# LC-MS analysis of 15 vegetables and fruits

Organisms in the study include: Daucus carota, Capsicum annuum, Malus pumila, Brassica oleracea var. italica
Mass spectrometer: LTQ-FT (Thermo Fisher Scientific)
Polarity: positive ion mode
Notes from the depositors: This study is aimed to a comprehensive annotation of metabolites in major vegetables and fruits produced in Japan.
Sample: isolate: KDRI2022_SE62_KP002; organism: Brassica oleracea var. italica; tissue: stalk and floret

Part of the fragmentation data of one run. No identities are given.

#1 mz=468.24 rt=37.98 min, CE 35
168.12 (12), 171.90 (11), 232.87 (15), 290.14 (31), 294.06 (93), 306.13 (17), 327.16 (20), 356.14 (14), 358.71 (14), 365.21 (20), 366.20 (21), 377.69 (25), 386.17 (26), 404.48 (25), 408.18 (12), 411.54 (36), 422.10 (16), 423.29 (22), 428.34 (19), 432.28 (18), 437.05 (34), 439.03 (11), 440.09 (48), 446.20 (22), 450.32 (100), 451.24 (31), 455.00 (31), 459.15 (31)

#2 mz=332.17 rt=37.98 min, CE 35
143.92 (34), 157.98 (11), 171.99 (55), 189.11 (39), 240.10 (4), 258.06 (100), 258.97 (6), 301.17 (18), 314.13 (26), 315.09 (59)

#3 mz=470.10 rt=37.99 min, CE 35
161.99 (20), 324.06 (100)

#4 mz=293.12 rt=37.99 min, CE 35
101.89 (18), 130.92 (17), 148.96 (100), 153.95 (10), 175.05 (5), 180.01 (35), 191.03 (5), 198.05 (20), 216.06 (17), 230.98 (38), 257.00 (17), 275.07 (29)

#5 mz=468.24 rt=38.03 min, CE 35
194.17 (15), 204.07 (20), 212.86 (10), 227.24 (14), 259.37 (23), 275.13 (40), 286.51 (12), 294.14 (40), 295.00 (15), 296.15 (20), 311.13 (12), 322.21 (10), 328.66 (33), 366.19 (13), 379.23 (20), 387.18 (13), 388.31 (67), 403.63 (22), 422.04 (16), 424.12 (23), 425.06 (50), 428.28 (19), 432.17 (14), 436.30 (33), 439.25 (18), 450.28 (100), 451.19 (39), 453.31 (11)

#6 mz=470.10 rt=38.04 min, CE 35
161.97 (18), 324.02 (100)

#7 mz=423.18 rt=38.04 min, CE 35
146.00 (18), 146.96 (28), 176.00 (6), 178.04 (42), 182.03 (85), 184.08 (6), 232.41 (4), 241.16 (10), 242.22 (10), 259.20 (12), 260.21 (28), 261.25 (8), 268.39 (5), 293.06 (31), 294.17 (43), 341.15 (5), 342.74 (6), 343.93 (7), 369.28 (18), 370.19 (9), 386.27 (5), 387.26 (39), 388.21 (23), 393.22 (8), 404.58 (9), 405.20 (100), 406.27 (66), 414.80 (4)

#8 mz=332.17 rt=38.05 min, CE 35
143.95 (32), 158.07 (11), 171.95 (60), 189.04 (41), 258.05 (100), 259.10 (5), 301.18 (19), 314.14 (28), 315.20 (54)

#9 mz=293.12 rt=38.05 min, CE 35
101.82 (20), 113.96 (4), 130.96 (17), 131.91 (4), 148.92 (100), 153.96 (8), 174.98 (6), 180.02 (31), 190.99 (4), 198.05 (21), 215.99 (16), 231.12 (41), 233.09 (5), 256.99 (20), 275.07 (29)

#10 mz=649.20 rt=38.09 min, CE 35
307.06 (19), 324.88 (40), 469.18 (5), 486.99 (100)

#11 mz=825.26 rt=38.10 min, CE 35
289.35 (6), 321.13 (12), 325.06 (7), 339.10 (100), 394.20 (4), 501.04 (40), 641.22 (8), 663.16 (22), 760.48 (10), 786.44 (5), 789.36 (4), 792.75 (4), 798.08 (7), 806.55 (21), 807.76 (8), 815.15 (5)

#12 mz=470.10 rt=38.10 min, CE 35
161.93 (24), 308.03 (4), 323.48 (11), 324.11 (100), 452.32 (6), 461.57 (4)
